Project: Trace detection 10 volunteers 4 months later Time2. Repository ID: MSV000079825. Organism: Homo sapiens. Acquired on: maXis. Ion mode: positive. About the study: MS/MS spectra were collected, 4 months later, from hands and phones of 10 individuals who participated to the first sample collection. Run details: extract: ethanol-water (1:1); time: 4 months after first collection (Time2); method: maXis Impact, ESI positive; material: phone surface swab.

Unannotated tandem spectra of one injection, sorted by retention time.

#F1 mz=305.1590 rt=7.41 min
mz:
166.1234, 205.1202, 205.8819, 225.1306, 242.0953, 260.0837, 287.1457, 299.2082, 303.2391, 305.1586
rel_int:
9, 7, 6, 9, 8, 6, 8, 8, 7, 100

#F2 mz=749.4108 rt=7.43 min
mz:
226.9500, 292.8974, 439.2368, 465.3281, 629.4689, 630.4573, 646.4639, 710.9379, 712.3660, 726.6085, 746.4819, 747.4420, 747.5177, 749.4096
rel_int:
6, 6, 6, 10, 23, 8, 6, 6, 6, 7, 6, 6, 8, 100

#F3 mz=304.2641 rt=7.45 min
mz:
109.0989, 110.1032, 133.1038, 165.1683, 175.1492, 241.1182, 267.2160, 277.2273, 292.7308, 304.2609
rel_int:
48, 48, 31, 48, 20, 39, 43, 32, 52, 100

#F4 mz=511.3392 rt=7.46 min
mz:
102.0692, 111.0806, 166.0903, 175.0412, 245.1555, 251.1781, 284.2700, 375.2942, 398.2725, 493.8770, 509.2401, 509.3407, 509.4872, 511.3392
rel_int:
26, 19, 23, 24, 22, 23, 19, 19, 24, 21, 34, 32, 19, 100

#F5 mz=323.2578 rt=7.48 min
mz:
85.1033, 95.0870, 142.1284, 153.1634, 163.1537, 227.0909, 243.2271, 243.2488, 245.2250, 281.2340, 289.2880, 321.2446, 321.2858, 323.2582
rel_int:
38, 27, 27, 33, 24, 33, 31, 24, 24, 24, 30, 33, 34, 100

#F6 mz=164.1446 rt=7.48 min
mz:
134.0928, 135.1060, 164.1430
rel_int:
14, 17, 100

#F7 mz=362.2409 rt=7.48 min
mz:
105.0286, 176.0677, 177.0732, 203.0728, 204.0799, 232.0774, 233.0779, 236.1896, 250.0865, 251.0968, 252.9251, 281.1776, 337.2038, 362.2401
rel_int:
10, 8, 25, 10, 28, 100, 26, 10, 72, 24, 10, 10, 9, 38

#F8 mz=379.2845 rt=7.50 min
mz:
93.0735, 123.1173, 177.1218, 180.0954, 205.1828, 250.0876, 256.0011, 334.1723, 339.2448, 368.2252, 377.2004, 377.2757, 377.3318, 379.2834
rel_int:
7, 6, 6, 7, 7, 7, 7, 7, 6, 7, 6, 6, 6, 100

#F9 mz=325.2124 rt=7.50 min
mz:
101.1021, 113.1349, 154.1673, 175.1119, 187.1092, 196.1701, 199.0489, 213.1583, 217.0286, 285.2857, 290.3549, 312.1653, 323.2486, 325.2104
rel_int:
19, 23, 18, 16, 26, 19, 21, 19, 12, 15, 11, 15, 31, 100

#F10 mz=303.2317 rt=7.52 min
mz:
83.0884, 93.0717, 121.1117, 133.0922, 149.1361, 163.1486, 165.1681, 219.1656, 245.0773, 261.1216, 284.2629, 295.2044, 301.1704
rel_int:
89, 76, 25, 78, 69, 71, 56, 64, 53, 49, 83, 100, 75

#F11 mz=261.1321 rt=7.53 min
mz:
99.0813, 130.9996, 167.1357, 219.1362, 221.1204, 222.1752, 225.0411, 243.2317, 244.2306, 261.1332
rel_int:
10, 10, 9, 7, 7, 7, 12, 10, 7, 100

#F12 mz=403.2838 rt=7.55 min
mz:
129.9902, 139.0723, 158.0915, 171.1388, 172.1357, 245.1894, 287.1921, 365.1196, 384.1942, 385.3458, 392.2523, 401.2588, 401.7653, 403.2849
rel_int:
4, 4, 5, 28, 4, 5, 4, 4, 4, 5, 6, 4, 5, 100

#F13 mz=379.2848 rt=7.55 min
mz:
109.1009, 121.0986, 135.1157, 155.1054, 158.9686, 232.0693, 303.2739, 304.2729, 308.2188, 321.2770, 332.2936, 337.2575, 371.2487, 379.2804
rel_int:
70, 85, 75, 100, 58, 55, 100, 70, 54, 70, 52, 60, 75, 67

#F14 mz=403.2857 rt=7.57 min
mz:
87.0457, 125.0283, 151.1479, 171.1395, 172.1418, 199.1277, 243.1184, 301.2532, 356.1550, 371.8356, 380.8583, 384.3775, 401.2595, 403.2836
rel_int:
3, 5, 3, 27, 9, 3, 3, 3, 4, 4, 3, 3, 5, 100

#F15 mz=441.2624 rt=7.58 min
mz:
101.0642, 130.0628, 239.2303, 241.1890, 308.8726, 311.2486, 321.2263, 323.9596, 383.3248, 412.7537, 427.2528, 438.4612, 439.3774, 441.2566
rel_int:
30, 32, 32, 28, 26, 27, 36, 27, 34, 27, 36, 26, 31, 100

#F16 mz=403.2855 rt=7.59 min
mz:
121.0986, 136.1076, 137.0962, 147.1208, 158.9660, 171.1396, 172.1409, 208.8799, 210.0579, 213.1585, 274.1637, 387.3134, 401.2664, 403.2825
rel_int:
4, 4, 4, 4, 4, 33, 3, 4, 5, 4, 5, 4, 9, 100

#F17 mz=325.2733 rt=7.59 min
mz:
97.1042, 167.1460, 183.1721, 201.1351, 205.1944, 219.2098, 263.2743, 285.2839, 308.3062, 323.1613, 323.2615, 323.2972, 325.2713
rel_int:
2, 8, 8, 6, 10, 8, 6, 6, 5, 4, 6, 4, 100

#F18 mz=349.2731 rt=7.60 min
mz:
209.1244, 260.0485, 263.2452, 282.1763, 293.1937, 303.2947, 307.2552, 308.8831, 321.3178, 322.3568, 333.1147, 347.1608, 347.3203, 349.2713
rel_int:
21, 26, 31, 19, 16, 11, 29, 28, 23, 19, 29, 19, 28, 100

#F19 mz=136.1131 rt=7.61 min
mz:
117.9632, 120.0867, 121.0904, 134.0974, 136.1125
rel_int:
5, 5, 8, 4, 100

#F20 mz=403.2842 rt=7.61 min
mz:
125.0172, 171.1384, 263.0451, 268.9721, 277.1740, 333.2456, 344.2228, 383.3599, 384.4127, 384.7601, 387.2704, 401.2682, 401.7651, 403.2840
rel_int:
8, 33, 10, 8, 8, 9, 11, 8, 9, 7, 7, 17, 8, 100

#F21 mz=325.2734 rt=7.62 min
mz:
111.1161, 178.9969, 209.2108, 211.1237, 236.0305, 277.2237, 283.2505, 285.2738, 287.1830, 303.2947, 307.2658, 308.3098, 322.0568, 325.2713
rel_int:
16, 16, 20, 12, 17, 9, 22, 17, 27, 13, 17, 40, 20, 100

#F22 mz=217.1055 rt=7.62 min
mz:
85.0280, 90.9735, 126.9831, 217.1057
rel_int:
2, 14, 15, 100

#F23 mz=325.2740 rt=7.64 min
mz:
121.0963, 151.0353, 163.1078, 176.1538, 183.0480, 245.2423, 283.3507, 286.0742, 308.2711, 313.0944, 323.3078, 325.2756
rel_int:
19, 27, 14, 18, 24, 20, 10, 20, 22, 14, 9, 100

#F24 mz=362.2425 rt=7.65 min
mz:
80.9490, 90.9754, 137.1357, 159.1165, 163.1103, 187.1365, 226.9507, 254.1322, 301.3566, 303.2113, 303.2355, 345.2498, 360.3284, 362.2421
rel_int:
13, 12, 9, 11, 9, 3, 9, 8, 13, 13, 8, 13, 11, 100

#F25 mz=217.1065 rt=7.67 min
mz:
128.1180, 148.9342, 155.1177, 175.1198, 189.1018, 217.1064
rel_int:
4, 13, 10, 12, 15, 100

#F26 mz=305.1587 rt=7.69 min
mz:
95.0811, 109.0988, 111.0804, 167.9935, 201.2339, 245.0648, 277.2037, 281.1609, 283.1031, 303.1768, 303.2323, 305.1590
rel_int:
8, 8, 11, 7, 4, 7, 6, 4, 7, 5, 7, 100

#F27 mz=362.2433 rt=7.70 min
mz:
90.9799, 226.9561, 231.2030, 241.2724, 321.1858, 321.2429, 323.2543, 328.2327, 341.8600, 360.3664, 362.2411
rel_int:
9, 25, 9, 14, 12, 18, 9, 14, 12, 14, 100

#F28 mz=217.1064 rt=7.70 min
mz:
158.9685, 164.9839, 192.9888, 217.1048
rel_int:
13, 14, 14, 100

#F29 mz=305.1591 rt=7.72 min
mz:
135.8266, 189.1537, 216.8028, 265.2150, 303.1175, 303.1972, 303.2284, 305.1552
rel_int:
1, 8, 3, 8, 7, 7, 2, 100

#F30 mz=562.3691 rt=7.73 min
mz:
93.0715, 261.1364, 307.1048, 349.2623, 368.0646, 433.2917, 493.3266, 508.4621, 514.3805, 559.3399, 559.4142, 560.4257, 560.5441, 562.3683
rel_int:
7, 7, 7, 11, 7, 6, 6, 6, 7, 8, 74, 51, 7, 100

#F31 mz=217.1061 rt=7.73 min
mz:
80.9489, 176.9629, 187.0737, 217.1061
rel_int:
6, 9, 12, 100

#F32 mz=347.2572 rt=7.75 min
mz:
90.9753, 220.9930, 233.2075, 254.1195, 293.6810, 294.2201, 303.2806, 304.1859, 304.2657, 306.2442, 321.3140, 334.1505, 343.1931, 347.2584
rel_int:
6, 1, 1, 10, 6, 8, 9, 8, 9, 7, 10, 8, 3, 100

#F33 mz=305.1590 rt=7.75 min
mz:
107.0731, 123.1240, 135.1202, 172.0598, 207.2147, 220.9279, 220.9486, 238.9008, 260.7613, 289.1624, 305.1561
rel_int:
6, 10, 8, 11, 11, 10, 5, 4, 11, 12, 100

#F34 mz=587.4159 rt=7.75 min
mz:
201.1688, 226.9590, 233.8949, 317.1717, 362.9284, 411.3556, 417.1805, 562.9468, 584.3823, 584.8807, 585.3857, 585.4889, 585.7056, 587.4094
rel_int:
6, 4, 4, 5, 5, 5, 4, 7, 8, 18, 6, 6, 4, 100

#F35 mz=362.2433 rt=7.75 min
mz:
90.9764, 95.0849, 125.0928, 137.1357, 158.9646, 201.0051, 203.0333, 211.0685, 226.9137, 226.9442, 229.1738, 301.2081, 358.0954, 362.2414
rel_int:
8, 8, 8, 9, 10, 9, 10, 8, 9, 8, 8, 7, 8, 100

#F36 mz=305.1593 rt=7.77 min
mz:
209.1560, 213.0481, 262.2096, 284.0548, 289.1558, 289.1795, 301.8856, 301.9478, 303.1282, 303.1733, 303.2357, 305.1584
rel_int:
9, 7, 7, 1, 7, 6, 4, 4, 9, 7, 8, 100

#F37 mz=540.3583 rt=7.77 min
mz:
86.1068, 97.1042, 143.1075, 171.0876, 211.0918, 227.0488, 323.2650, 329.1960, 406.3176, 506.3377, 522.3832, 529.8467, 538.4498, 540.3561
rel_int:
17, 17, 17, 17, 19, 18, 17, 19, 16, 18, 16, 32, 27, 100

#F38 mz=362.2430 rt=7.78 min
mz:
90.9773, 158.9605, 226.9546, 251.0579, 263.2580, 287.2671, 299.2943, 301.2255, 328.3047, 331.7358, 332.7043, 341.2052, 360.3247, 362.2419
rel_int:
18, 18, 16, 14, 11, 13, 14, 14, 14, 18, 15, 18, 11, 100

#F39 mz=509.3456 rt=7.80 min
mz:
99.0496, 103.0729, 197.1109, 314.2862, 341.2643, 428.2614, 472.3126, 493.3989, 506.3005, 506.3548, 507.3433, 507.4020, 507.7991, 509.3456
rel_int:
14, 15, 19, 19, 16, 18, 16, 19, 16, 15, 40, 16, 17, 100

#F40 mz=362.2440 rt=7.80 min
mz:
106.9518, 149.0292, 150.1294, 158.9586, 179.0982, 183.0644, 226.9582, 235.1722, 301.2119, 342.3092, 348.1406, 350.2083, 360.2117, 362.2424
rel_int:
8, 10, 9, 7, 12, 7, 27, 6, 10, 9, 7, 10, 9, 100

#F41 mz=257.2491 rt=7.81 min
mz:
89.0645, 97.0650, 97.1043, 99.1130, 101.0579, 103.0798, 107.0856, 125.1041, 127.1537, 149.1325, 191.1630, 201.1916, 233.2108, 257.2475
rel_int:
11, 9, 10, 12, 10, 12, 11, 8, 10, 10, 8, 9, 10, 100

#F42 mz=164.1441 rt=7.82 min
mz:
139.7939, 164.1454
rel_int:
8, 100

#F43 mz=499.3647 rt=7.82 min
mz:
105.0727, 127.0796, 133.0807, 135.1134, 145.0977, 158.9661, 283.2707, 329.2324, 363.2512, 495.1910, 496.3265, 496.8353, 497.3338, 499.3644
rel_int:
16, 13, 15, 15, 13, 13, 13, 14, 13, 14, 67, 100, 31, 91

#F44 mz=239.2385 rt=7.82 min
mz:
81.0717, 82.0739, 83.0852, 85.1017, 95.0845, 97.0984, 109.1020, 111.1225, 123.1162, 137.1362, 151.1504, 221.2122, 222.1798, 239.2412
rel_int:
100, 22, 51, 21, 34, 52, 21, 22, 32, 58, 38, 21, 20, 21

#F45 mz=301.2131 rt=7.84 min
mz:
85.1032, 96.0909, 121.1006, 154.1277, 157.0097, 164.1514, 215.2087, 239.2423, 240.2383, 241.2408, 258.2551, 259.2677, 277.2597, 301.2109
rel_int:
7, 14, 9, 9, 7, 7, 7, 6, 7, 7, 25, 9, 7, 100

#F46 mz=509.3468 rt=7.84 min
mz:
109.0612, 161.1270, 197.0810, 211.1320, 233.0767, 253.2477, 275.2618, 313.2749, 314.2750, 459.2888, 501.6014, 507.3531, 507.4046, 509.3446
rel_int:
4, 4, 3, 3, 4, 3, 4, 5, 3, 4, 3, 6, 3, 100

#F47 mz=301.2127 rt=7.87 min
mz:
95.0868, 146.1205, 240.2284, 252.8678, 257.2571, 258.2404, 259.2524, 269.2263, 275.2618, 279.0554, 282.2896, 283.1898, 301.2135
rel_int:
21, 23, 19, 10, 27, 24, 36, 8, 24, 20, 25, 15, 100

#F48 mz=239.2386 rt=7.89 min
mz:
81.0690, 83.0862, 85.1004, 95.0874, 97.1296, 99.1177, 109.1001, 113.1328, 114.1384, 116.0943, 119.0029, 152.1011, 169.1950, 181.1637
rel_int:
39, 49, 54, 100, 40, 52, 54, 32, 47, 34, 53, 35, 51, 62

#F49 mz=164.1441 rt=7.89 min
mz:
135.1057, 138.1303, 147.0844, 149.0825, 164.1416
rel_int:
12, 13, 14, 13, 100

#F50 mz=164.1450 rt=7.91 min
mz:
105.0338, 133.9936, 135.1040, 164.1434
rel_int:
8, 6, 15, 100

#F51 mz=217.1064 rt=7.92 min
mz:
80.9458, 90.9772, 147.0748, 158.9684, 175.1145, 176.0639, 185.0216, 217.1044
rel_int:
19, 7, 6, 13, 10, 16, 15, 100

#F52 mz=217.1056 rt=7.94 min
mz:
80.9462, 132.1087, 182.1253, 217.1057
rel_int:
15, 17, 8, 100

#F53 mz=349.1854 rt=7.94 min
mz:
109.0653, 170.0968, 185.0132, 301.2076, 303.2385, 304.2652, 310.1988, 313.2101, 315.0478, 321.3028, 333.3319, 347.2267, 347.2638, 349.1851
rel_int:
18, 15, 12, 12, 10, 15, 14, 11, 15, 12, 16, 14, 14, 100

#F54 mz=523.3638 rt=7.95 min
mz:
110.1111, 209.0772, 211.0950, 212.0975, 239.2359, 313.2760, 375.1578, 488.3181, 496.8384, 520.5687, 521.2864, 521.3405, 521.5727, 523.3599
rel_int:
2, 3, 14, 3, 3, 3, 2, 2, 2, 2, 2, 7, 3, 100

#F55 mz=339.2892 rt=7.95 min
mz:
95.0887, 97.1001, 111.1179, 115.0757, 123.1127, 129.0951, 165.1523, 167.1481, 239.2389, 297.2108, 321.2992, 322.3346, 337.1023, 339.2860
rel_int:
11, 11, 10, 12, 14, 10, 9, 8, 8, 9, 8, 8, 19, 100

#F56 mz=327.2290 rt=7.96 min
mz:
99.0830, 100.0760, 149.1017, 150.1387, 153.1261, 172.1718, 193.1653, 210.1988, 213.1754, 228.2103, 261.0823, 266.2788, 282.2768, 327.2253
rel_int:
9, 9, 8, 7, 7, 7, 6, 6, 7, 7, 8, 7, 13, 100

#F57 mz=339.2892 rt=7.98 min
mz:
97.0629, 97.0985, 135.1201, 166.0309, 170.1593, 177.1561, 184.1724, 209.0809, 241.2164, 271.1792, 337.1038, 337.1258, 337.2058, 339.2861
rel_int:
13, 12, 15, 15, 13, 15, 12, 12, 14, 20, 29, 14, 12, 100

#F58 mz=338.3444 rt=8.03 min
mz:
97.0669, 97.0983, 123.1086, 139.0770, 170.1517, 175.1805, 182.0827, 198.1895, 212.2065, 303.3050, 321.3157, 321.3392, 322.3210, 338.3443
rel_int:
39, 31, 30, 32, 30, 43, 30, 43, 34, 29, 32, 31, 30, 100

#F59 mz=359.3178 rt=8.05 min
mz:
77.0505, 95.0830, 97.0983, 109.1174, 123.1196, 145.1048, 203.0759, 249.2555, 267.2670, 268.2731, 285.2763, 285.3140, 341.2723, 341.3129
rel_int:
60, 52, 44, 69, 52, 47, 38, 41, 69, 44, 51, 58, 44, 100

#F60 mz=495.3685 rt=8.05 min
mz:
183.0966, 226.9528, 235.1720, 261.1664, 262.1645, 275.2917, 313.2767, 335.2648, 381.2661, 455.2884, 458.8500, 474.2519, 493.5665, 495.3647
rel_int:
4, 5, 4, 4, 5, 5, 7, 5, 7, 6, 4, 5, 8, 100

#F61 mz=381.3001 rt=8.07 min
mz:
97.1040, 125.1327, 156.1405, 172.9903, 177.1641, 195.0648, 209.1873, 217.1633, 239.2329, 321.3150, 338.3404, 352.3112, 379.2096, 381.2990
rel_int:
12, 12, 11, 11, 11, 10, 11, 12, 9, 16, 66, 12, 11, 100

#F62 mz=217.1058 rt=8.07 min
mz:
80.9468, 158.9683, 177.0528, 186.1167, 217.1070
rel_int:
12, 14, 8, 9, 100

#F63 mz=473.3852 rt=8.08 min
mz:
107.0857, 173.1500, 217.1438, 218.1478, 239.2358, 251.0512, 313.2691, 314.2931, 364.2030, 406.3279, 434.7469, 455.3722, 456.3746, 471.3286
rel_int:
19, 15, 42, 20, 22, 18, 21, 26, 16, 30, 15, 100, 19, 21

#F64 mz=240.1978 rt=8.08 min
mz:
123.1170, 127.0659, 174.0652, 179.1777, 181.1527, 240.1956
rel_int:
32, 30, 39, 25, 11, 100

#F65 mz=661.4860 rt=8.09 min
mz:
119.0876, 191.0993, 223.0925, 226.9526, 232.9248, 347.2122, 361.2278, 363.2221, 381.1919, 591.4703, 631.4301, 643.4693, 659.4491, 661.4830
rel_int:
6, 8, 6, 5, 6, 7, 5, 5, 5, 5, 5, 5, 15, 100

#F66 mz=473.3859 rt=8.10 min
mz:
97.1021, 97.1217, 175.2119, 213.1640, 217.1446, 217.1810, 313.2706, 314.2927, 406.3153, 413.3798, 455.3694, 456.3703, 471.3539, 471.3996
rel_int:
34, 34, 37, 39, 53, 36, 94, 35, 34, 51, 85, 100, 76, 40

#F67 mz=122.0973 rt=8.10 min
mz:
93.0600, 103.9545, 105.0725, 122.0971
rel_int:
16, 24, 14, 100

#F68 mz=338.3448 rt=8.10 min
mz:
97.1119, 112.1231, 115.1185, 130.1171, 135.1178, 151.1257, 200.9994, 209.1875, 237.2333, 269.1349, 275.2585, 281.1705, 295.9430, 321.3091
rel_int:
95, 98, 82, 93, 88, 61, 65, 97, 63, 68, 82, 74, 79, 100

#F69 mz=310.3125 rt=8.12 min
mz:
83.0865, 100.0781, 107.9687, 111.0783, 111.1174, 121.1007, 139.1520, 151.1135, 183.1719, 219.2226, 270.2790, 293.2857, 294.2803, 310.3091
rel_int:
20, 20, 16, 18, 17, 18, 22, 18, 18, 21, 18, 29, 30, 100

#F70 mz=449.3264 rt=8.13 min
mz:
90.9740, 222.1809, 226.9527, 242.9289, 249.1473, 261.1857, 275.2190, 306.0631, 329.2320, 382.2984, 411.3555, 447.2348, 447.3175, 449.3262
rel_int:
13, 12, 25, 13, 12, 11, 13, 12, 11, 18, 14, 14, 22, 100

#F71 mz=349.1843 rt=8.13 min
mz:
95.0985, 123.1173, 164.1260, 204.1834, 216.8118, 245.0677, 291.1694, 303.2979, 306.2755, 307.2690, 321.3140, 332.2614, 333.1833, 349.1849
rel_int:
18, 20, 20, 14, 6, 13, 12, 11, 14, 16, 10, 15, 12, 100

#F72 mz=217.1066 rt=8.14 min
mz:
90.9798, 111.1224, 158.9660, 174.9804, 217.1061
rel_int:
14, 14, 12, 11, 100

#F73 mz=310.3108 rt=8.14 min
mz:
100.0742, 127.1513, 135.1156, 145.1215, 163.1510, 175.9584, 179.1440, 197.1554, 207.2062, 209.2251, 251.2439, 275.2842, 291.2986, 310.3148
rel_int:
41, 44, 73, 52, 53, 44, 100, 42, 50, 50, 56, 45, 44, 84

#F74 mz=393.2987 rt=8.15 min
mz:
90.9754, 139.1497, 203.1780, 228.1747, 258.1455, 275.0771, 281.1598, 327.2238, 350.3384, 351.2869, 390.2603, 391.2438, 391.2809, 393.2988
rel_int:
9, 11, 8, 8, 9, 9, 10, 8, 10, 9, 8, 9, 11, 100

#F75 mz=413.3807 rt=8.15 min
mz:
97.1022, 119.0877, 150.1292, 177.1219, 201.1689, 227.1837, 348.3148, 349.3408, 366.3831, 366.4136, 395.3607, 395.4395, 411.3759, 413.3802
rel_int:
42, 63, 37, 47, 47, 44, 41, 38, 85, 59, 48, 38, 100, 69

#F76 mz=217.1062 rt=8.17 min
mz:
80.9454, 90.9804, 181.1225, 217.1068
rel_int:
21, 25, 27, 100

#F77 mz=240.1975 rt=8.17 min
mz:
83.0847, 88.9067, 107.0875, 121.0853, 125.0950, 181.1546, 222.1809, 240.1953
rel_int:
31, 6, 34, 4, 41, 82, 32, 100

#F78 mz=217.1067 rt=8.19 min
mz:
82.9451, 132.9911, 172.1722, 217.1062
rel_int:
8, 8, 7, 100

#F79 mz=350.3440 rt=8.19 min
mz:
109.1006, 112.1211, 141.1240, 158.9585, 168.1380, 190.0473, 198.1851, 215.9687, 277.7042, 297.8740, 303.3084, 321.1465, 321.3151, 350.3439
rel_int:
42, 28, 33, 16, 36, 8, 28, 28, 30, 23, 29, 29, 43, 100

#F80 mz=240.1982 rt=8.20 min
mz:
82.9451, 109.1071, 113.0968, 169.0346, 181.1589, 208.1412, 240.1979
rel_int:
16, 25, 17, 27, 25, 33, 100

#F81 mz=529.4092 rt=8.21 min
mz:
120.0911, 184.8865, 393.2977, 407.3133, 467.3553, 489.3358, 495.3298, 495.3639, 495.5629, 495.8382, 526.3879, 527.3600, 527.3944, 529.4112
rel_int:
9, 12, 9, 9, 9, 9, 10, 21, 9, 21, 10, 16, 20, 100

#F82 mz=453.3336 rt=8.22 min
mz:
125.0640, 155.0980, 176.1434, 195.1820, 270.8521, 281.1576, 308.1912, 396.3585, 413.2810, 414.2740, 437.3326, 451.2130, 451.3356, 453.3329
rel_int:
10, 9, 8, 9, 8, 9, 9, 9, 10, 9, 9, 8, 13, 100

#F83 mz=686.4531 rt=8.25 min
mz:
158.9613, 177.1144, 243.1344, 244.1564, 302.2287, 385.2489, 666.4875, 667.4576, 675.7938, 683.4048, 684.1334, 684.4639, 684.9301, 686.4499
rel_int:
5, 3, 4, 3, 3, 3, 4, 4, 3, 3, 3, 6, 3, 100

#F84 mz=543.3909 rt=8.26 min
mz:
90.9756, 142.1689, 151.0748, 200.9528, 317.1687, 334.2206, 336.9213, 385.2255, 391.3510, 406.3346, 446.3611, 496.0025, 539.4796, 543.3866
rel_int:
10, 11, 10, 10, 9, 8, 9, 9, 9, 18, 9, 9, 9, 100

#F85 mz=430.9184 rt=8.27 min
mz:
90.9780, 158.9613, 191.1743, 226.9535, 227.9575, 247.1259, 255.1746, 275.2726, 363.2842, 371.3722, 373.3115, 389.2829, 413.3327, 429.2339
rel_int:
26, 21, 28, 100, 21, 27, 24, 30, 20, 20, 29, 22, 21, 23

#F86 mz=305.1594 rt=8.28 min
mz:
95.0851, 127.1672, 147.0847, 195.1071, 264.1018, 305.1576
rel_int:
7, 5, 1, 4, 4, 100

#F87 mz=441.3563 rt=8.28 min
mz:
99.0437, 197.1389, 281.2546, 291.2820, 326.1378, 348.2262, 357.3055, 399.2405, 399.3678, 405.3639, 407.3698, 425.3794, 439.3318, 441.3561
rel_int:
8, 6, 9, 10, 6, 8, 6, 6, 6, 7, 8, 6, 7, 100

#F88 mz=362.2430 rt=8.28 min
mz:
90.9772, 149.0195, 155.2023, 158.8132, 158.9634, 158.9938, 165.1656, 226.9525, 331.6927, 342.3167, 343.3006, 357.9265, 360.3294, 362.2441
rel_int:
24, 10, 6, 6, 20, 8, 9, 23, 11, 7, 8, 5, 7, 100

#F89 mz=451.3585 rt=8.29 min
mz:
121.1052, 177.1645, 179.2048, 187.1522, 215.1888, 216.1884, 253.1912, 333.3076, 335.2215, 358.3144, 382.3062, 392.3591, 449.3241, 449.3479
rel_int:
52, 62, 67, 100, 51, 55, 64, 60, 53, 53, 61, 59, 64, 69

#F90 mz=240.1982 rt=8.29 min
mz:
97.1004, 109.1030, 164.1594, 171.1528, 173.0919, 181.1576, 182.1662, 183.9542, 199.1194, 200.2246, 209.1131, 216.0333, 240.1969
rel_int:
15, 43, 36, 29, 32, 33, 45, 13, 22, 48, 48, 42, 100

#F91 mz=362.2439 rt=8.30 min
mz:
90.9752, 149.0271, 158.9645, 226.9536, 227.9643, 232.0540, 301.2116, 313.2107, 322.2495, 341.7384, 360.3209, 360.3624, 360.4229, 362.2407
rel_int:
5, 6, 12, 15, 4, 8, 3, 7, 2, 6, 7, 5, 2, 100
